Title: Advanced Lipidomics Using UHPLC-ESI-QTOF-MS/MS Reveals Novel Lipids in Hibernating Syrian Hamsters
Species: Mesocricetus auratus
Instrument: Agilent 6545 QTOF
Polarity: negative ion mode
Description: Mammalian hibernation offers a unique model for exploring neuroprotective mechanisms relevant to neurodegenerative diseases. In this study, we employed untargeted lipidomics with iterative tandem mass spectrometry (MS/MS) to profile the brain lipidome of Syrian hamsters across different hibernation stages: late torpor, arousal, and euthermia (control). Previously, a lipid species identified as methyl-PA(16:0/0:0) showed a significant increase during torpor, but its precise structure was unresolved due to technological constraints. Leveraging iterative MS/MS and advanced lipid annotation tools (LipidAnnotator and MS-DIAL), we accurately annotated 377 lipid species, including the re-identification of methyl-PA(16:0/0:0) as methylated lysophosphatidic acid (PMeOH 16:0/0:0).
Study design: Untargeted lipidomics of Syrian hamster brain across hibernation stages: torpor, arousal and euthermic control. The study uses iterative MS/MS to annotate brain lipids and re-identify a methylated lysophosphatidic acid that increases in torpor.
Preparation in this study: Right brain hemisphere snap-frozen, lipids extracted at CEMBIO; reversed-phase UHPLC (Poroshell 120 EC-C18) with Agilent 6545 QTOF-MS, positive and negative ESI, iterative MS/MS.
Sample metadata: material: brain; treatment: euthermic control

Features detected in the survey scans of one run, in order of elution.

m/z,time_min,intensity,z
1085.893,0.75,3.3e3,1
209.066,0.75,2.6e3,-
154.012,0.75,2.5e3,-
236.019,0.75,2.2e3,-
125.024,0.75,2.2e3,-
103.040,0.75,2.2e3,-
283.115,0.75,2.1e3,-
206.010,0.75,1.9e3,-
143.035,0.75,1.7e3,-
312.128,0.75,1.6e3,-
216.050,0.75,1.6e3,-
306.117,0.75,1.2e3,-
244.985,0.75,1.0e3,-
112.051,0.76,7.2e3,-
181.071,0.76,6.0e3,-
227.065,0.76,5.5e3,-
217.012,0.76,5.3e3,-
223.019,0.76,4.4e3,-
184.059,0.76,4.1e3,-
228.038,0.76,3.5e3,-
222.134,0.76,3.3e3,-
317.138,0.76,3.2e3,-
222.098,0.76,2.9e3,-
251.992,0.76,2.9e3,-
298.113,0.76,2.8e3,-
101.072,0.76,2.6e3,-
305.023,0.76,2.5e3,-
252.145,0.76,2.4e3,-
184.001,0.76,2.3e3,-
183.005,0.76,2.1e3,-
187.001,0.76,1.7e3,-
402.999,0.76,1.7e3,-
131.070,0.76,1.6e3,-
109.040,0.76,1.5e3,-
323.192,0.76,1.5e3,-
290.970,0.76,1.4e3,-
197.020,0.76,1.4e3,-
279.917,0.76,1.3e3,-
200.032,0.76,1.3e3,-
139.984,0.76,1.3e3,-
